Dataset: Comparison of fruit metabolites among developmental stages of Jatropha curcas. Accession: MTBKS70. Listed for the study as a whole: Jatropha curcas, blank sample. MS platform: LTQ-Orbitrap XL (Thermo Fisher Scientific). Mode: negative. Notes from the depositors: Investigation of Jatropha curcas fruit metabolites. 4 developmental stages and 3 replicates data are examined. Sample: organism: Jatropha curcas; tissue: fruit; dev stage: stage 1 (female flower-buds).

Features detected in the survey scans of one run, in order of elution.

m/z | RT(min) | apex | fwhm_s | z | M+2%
601.118 | 15.73 | 3.4e5 | 9 | 1 | -
897.186 | 15.76 | 5.6e5 | 11 | 1 | 17
582.189 | 15.76 | 2.8e5 | 7 | - | -
245.114 | 15.76 | 2.6e5 | 9 | - | -
702.169 | 15.76 | 2.1e5 | 7 | - | -
313.092 | 15.76 | 1.8e5 | 9 | - | -
553.576 | 15.76 | 1.7e5 | 11 | 2 | -
259.129 | 15.79 | 6.3e5 | 9 | 1 | -
565.202 | 15.79 | 1.9e5 | 7 | - | -
611.139 | 15.82 | 1.1e6 | 7 | 1 | -
305.066 | 15.82 | 9.6e5 | 9 | 1 | -
525.035 | 15.82 | 6.8e5 | 9 | 1 | 65
341.043 | 15.82 | 5.6e5 | 9 | 1 | 26
189.077 | 15.82 | 5.5e5 | 9 | - | -
698.214 | 15.82 | 3.5e5 | 87 | - | -
651.119 | 15.82 | 2.9e5 | 16 | 1 | -
368.062 | 15.82 | 2.3e5 | 9 | - | -
151.040 | 15.82 | 2.0e5 | 9 | - | -
739.186 | 15.85 | 5.4e5 | 7 | 1 | 8
591.098 | 15.85 | 3.4e5 | 9 | - | -
285.025 | 15.87 | 1.1e6 | 9 | 1 | -
133.014 | 15.87 | 3.6e5 | 12 | - | -
593.171 | 15.87 | 1.6e5 | 7 | - | -
497.129 | 15.87 | 1.5e5 | 9 | - | -
451.123 | 15.90 | 7.0e5 | 9 | 1 | -
728.150 | 15.90 | 1.4e5 | 20 | - | -
795.174 | 15.90 | 1.4e5 | 12 | 1 | -
391.087 | 15.93 | 2.0e5 | 12 | - | -
963.239 | 15.93 | 1.9e5 | 11 | 1 | -
425.165 | 15.93 | 1.5e5 | 9 | - | -
315.071 | 15.93 | 1.4e5 | 9 | - | -
593.128 | 15.96 | 1.1e6 | 9 | 1 | -
569.074 | 15.96 | 2.1e5 | 58 | - | -
631.128 | 15.96 | 2.1e5 | 11 | - | -
781.051 | 15.96 | 1.9e5 | 87 | - | -
949.186 | 15.96 | 1.8e5 | 9 | 1 | -
962.496 | 15.96 | 1.7e5 | 35 | - | -
917.233 | 15.96 | 1.4e5 | 12 | 1 | -
183.030 | 15.99 | 2.6e5 | 9 | - | -
694.190 | 15.99 | 2.2e5 | 9 | 1 | -
381.058 | 15.99 | 1.6e5 | 9 | - | -
659.393 | 16.02 | 4.1e5 | 59 | 1 | -
394.107 | 16.05 | 9.9e5 | 58 | 1 | 4
570.067 | 16.05 | 6.0e5 | 61 | 1 | -
875.324 | 16.05 | 5.9e5 | 59 | 1 | -
1027.248 | 16.05 | 5.4e5 | 9 | 1 | 17
143.035 | 16.05 | 4.7e5 | 9 | - | -
366.082 | 16.05 | 2.7e5 | 9 | - | -
1448.788 | 16.05 | 1.9e5 | 56 | 1 | -
384.078 | 16.05 | 1.8e5 | 49 | - | -
832.186 | 16.08 | 2.8e5 | 9 | - | -
519.053 | 16.08 | 2.5e5 | 12 | - | -
529.082 | 16.08 | 2.2e5 | 9 | - | -
703.046 | 16.08 | 1.3e5 | 10 | - | -
821.234 | 16.11 | 3.0e5 | 7 | 1 | -
775.228 | 16.11 | 1.6e5 | 7 | - | -
527.176 | 16.11 | 1.4e5 | 9 | - | -
463.087 | 16.14 | 2.1e5 | 7 | - | -
509.092 | 16.14 | 1.7e5 | 9 | - | -
897.186 | 16.17 | 8.0e5 | 9 | 1 | 16
351.129 | 16.17 | 2.8e5 | 9 | - | -
525.035 | 16.23 | 9.5e5 | 10 | 1 | 61
368.061 | 16.23 | 6.7e5 | 10 | 1 | -
299.077 | 16.23 | 4.7e5 | 10 | 1 | -
597.181 | 16.23 | 2.7e5 | 9 | - | -
643.186 | 16.23 | 2.4e5 | 7 | - | -
395.061 | 16.23 | 2.4e5 | 10 | - | -
125.024 | 16.23 | 2.2e5 | 10 | - | -
647.116 | 16.23 | 1.8e5 | 7 | 1 | 36
797.176 | 16.23 | 1.7e5 | 28 | - | -
605.150 | 16.23 | 1.6e5 | 8 | - | -
1105.134 | 16.23 | 1.4e5 | 7 | - | -
960.249 | 16.23 | 1.3e5 | 7 | - | -
817.202 | 16.25 | 3.1e5 | 9 | 1 | -
303.050 | 16.25 | 2.0e5 | 12 | - | -
593.197 | 16.28 | 2.7e5 | 9 | 1 | -
757.150 | 16.31 | 4.6e5 | 9 | 2 | -
1027.249 | 16.31 | 3.1e5 | 10 | 1 | -
770.170 | 16.31 | 1.7e5 | 10 | 1 | -
739.186 | 16.34 | 7.5e5 | 9 | 1 | 10
843.182 | 16.34 | 4.7e5 | 12 | 1 | 12
521.150 | 16.34 | 1.9e5 | 9 | - | -
472.158 | 16.37 | 4.8e5 | 9 | 1 | -
811.072 | 16.37 | 1.9e5 | 9 | 2 | -
373.113 | 16.37 | 1.5e5 | 9 | - | -
371.098 | 16.40 | 1.1e6 | 12 | 1 | -
331.066 | 16.40 | 9.8e5 | 12 | 1 | -
519.054 | 16.40 | 4.5e5 | 10 | 1 | 28
897.207 | 16.40 | 3.1e5 | 7 | 1 | -
832.186 | 16.40 | 3.0e5 | 10 | 1 | -
546.072 | 16.40 | 2.5e5 | 12 | 1 | -
885.244 | 16.40 | 2.1e5 | 10 | 1 | -
931.250 | 16.40 | 1.9e5 | 7 | - | -
663.132 | 16.40 | 1.9e5 | 12 | 1 | -
703.046 | 16.40 | 1.7e5 | 12 | 1 | 66
719.203 | 16.43 | 4.8e5 | 9 | 1 | -
1211.249 | 16.43 | 3.5e5 | 10 | 1 | 40
197.045 | 16.43 | 3.0e5 | 9 | - | -
251.103 | 16.43 | 1.6e5 | 9 | - | -
233.103 | 16.43 | 1.4e5 | 12 | - | -
409.150 | 16.43 | 1.4e5 | 9 | - | -
594.139 | 16.45 | 7.7e5 | 9 | 1 | -
609.145 | 16.45 | 7.0e5 | 7 | 1 | -
655.150 | 16.45 | 5.4e5 | 7 | 1 | 24
708.206 | 16.45 | 4.4e5 | 9 | 1 | -
395.074 | 16.45 | 3.5e5 | 9 | - | -
579.067 | 16.45 | 2.8e5 | 9 | - | -
581.063 | 16.45 | 2.0e5 | 9 | - | -
597.145 | 16.48 | 5.4e5 | 10 | 1 | -
323.004 | 16.48 | 2.2e5 | 14 | - | -
609.124 | 16.48 | 1.8e5 | 9 | - | -
344.117 | 16.48 | 1.7e5 | 9 | - | -
184.061 | 16.51 | 1.2e6 | 7 | 1 | -
593.129 | 16.51 | 6.6e5 | 9 | 1 | 30
566.150 | 16.51 | 2.5e5 | 10 | 1 | -
501.130 | 16.51 | 1.7e5 | 9 | - | -
299.077 | 16.54 | 7.0e5 | 9 | 1 | -
497.129 | 16.54 | 4.6e5 | 7 | - | -
451.123 | 16.54 | 3.1e5 | 9 | 1 | -
391.114 | 16.54 | 2.7e5 | 9 | - | -
897.187 | 16.54 | 2.6e5 | 9 | 1 | -
345.082 | 16.54 | 1.7e5 | 9 | - | -
506.129 | 16.57 | 3.6e5 | 9 | - | -
658.176 | 16.57 | 2.5e5 | 7 | 1 | -
374.156 | 16.57 | 1.6e5 | 7 | - | -
162.056 | 16.60 | 7.0e5 | 9 | 1 | -
386.108 | 16.60 | 2.9e5 | 12 | - | -
211.064 | 16.60 | 2.6e5 | 9 | - | -
242.022 | 16.60 | 2.4e5 | 12 | - | -
435.080 | 16.60 | 2.0e5 | 9 | - | -
244.082 | 16.60 | 1.9e5 | 7 | - | -
304.022 | 16.60 | 1.6e5 | 9 | - | -
426.014 | 16.63 | 1.2e6 | 10 | 1 | 61
1036.371 | 16.63 | 2.8e5 | 10 | 1 | -
269.041 | 16.63 | 1.7e5 | 9 | - | -
411.126 | 16.66 | 1.5e5 | 7 | - | -
983.062 | 16.68 | 8.7e5 | 12 | 1 | 16
957.083 | 16.68 | 2.0e5 | 33 | 1 | -
623.171 | 16.68 | 1.9e5 | 9 | - | -
179.035 | 16.68 | 1.7e5 | 9 | - | -
413.165 | 16.68 | 1.5e5 | 12 | - | -
266.066 | 16.71 | 5.1e5 | 10 | 1 | -
191.056 | 16.71 | 2.9e5 | 10 | - | -
732.061 | 16.71 | 1.7e5 | 12 | 2 | -
304.112 | 16.71 | 1.5e5 | 87 | - | -
899.223 | 16.74 | 6.8e5 | 7 | 1 | -
755.181 | 16.74 | 3.3e5 | 9 | 1 | 21
538.185 | 16.74 | 2.7e5 | 9 | - | -
459.208 | 16.77 | 3.6e5 | 7 | - | -
801.067 | 16.77 | 3.3e5 | 87 | - | -
911.166 | 16.77 | 2.3e5 | 11 | 1 | -
520.108 | 16.77 | 1.5e5 | 9 | - | -
1178.145 | 16.80 | 1.6e5 | 12 | 1 | -
593.128 | 16.83 | 1.1e6 | 9 | 1 | 5
227.056 | 16.83 | 1.0e6 | 9 | 1 | -
272.077 | 16.83 | 8.4e5 | 11 | 1 | -
125.024 | 16.83 | 4.7e5 | 11 | - | -
576.164 | 16.83 | 3.2e5 | 11 | 1 | -
228.087 | 16.83 | 3.0e5 | 11 | - | -
800.065 | 16.86 | 1.2e6 | 89 | - | -
741.186 | 16.86 | 8.5e5 | 9 | 1 | 7
639.119 | 16.86 | 4.2e5 | 11 | 1 | -
145.050 | 16.89 | 1.2e6 | 9 | 1 | -
609.123 | 16.89 | 6.4e5 | 9 | 1 | -
811.340 | 16.89 | 2.8e5 | 9 | - | -
831.088 | 16.89 | 1.9e5 | 12 | 1 | -
329.087 | 16.92 | 4.8e5 | 9 | 1 | -
739.186 | 16.92 | 4.0e5 | 11 | 1 | -
759.197 | 16.92 | 3.1e5 | 11 | 1 | -
375.092 | 16.92 | 2.6e5 | 7 | - | -
737.083 | 16.92 | 1.4e5 | 16 | 2 | -
627.155 | 16.95 | 5.9e5 | 11 | 1 | -
463.087 | 16.95 | 2.8e5 | 9 | 1 | -
357.118 | 16.95 | 2.2e5 | 7 | - | -
399.028 | 16.95 | 2.1e5 | 23 | 2 | -
405.176 | 16.95 | 1.8e5 | 11 | - | -
815.057 | 16.95 | 1.7e5 | 31 | 1 | -
373.113 | 16.95 | 1.7e5 | 9 | - | -
721.088 | 16.98 | 2.8e5 | 11 | 2 | -
1146.688 | 16.98 | 2.5e5 | 42 | - | -
609.145 | 16.98 | 1.9e5 | 9 | 1 | -
913.182 | 16.98 | 1.5e5 | 10 | 1 | -
881.192 | 17.01 | 8.9e5 | 9 | 1 | 12
341.087 | 17.01 | 2.7e5 | 11 | - | -
323.134 | 17.01 | 2.4e5 | 8 | - | -
605.121 | 17.01 | 1.6e5 | 13 | 2 | -
489.197 | 17.04 | 5.1e5 | 8 | 1 | -
800.233 | 17.06 | 9.3e5 | 10 | 1 | -
671.093 | 17.06 | 8.4e5 | 10 | 1 | 60
1011.756 | 17.06 | 4.6e5 | 8 | 1 | -
514.119 | 17.06 | 3.5e5 | 10 | 1 | -
1360.364 | 17.06 | 3.2e5 | 11 | 1 | 34
1237.321 | 17.06 | 2.1e5 | 6 | 2 | -
1047.232 | 17.06 | 1.9e5 | 11 | 1 | 29
541.119 | 17.06 | 1.6e5 | 11 | - | -
487.100 | 17.09 | 1.1e6 | 10 | 1 | 26
650.208 | 17.09 | 9.8e5 | 8 | 1 | -
287.056 | 17.09 | 5.6e5 | 8 | 1 | -
1463.385 | 17.09 | 3.4e5 | 6 | 1 | -
137.024 | 17.09 | 3.1e5 | 10 | - | -
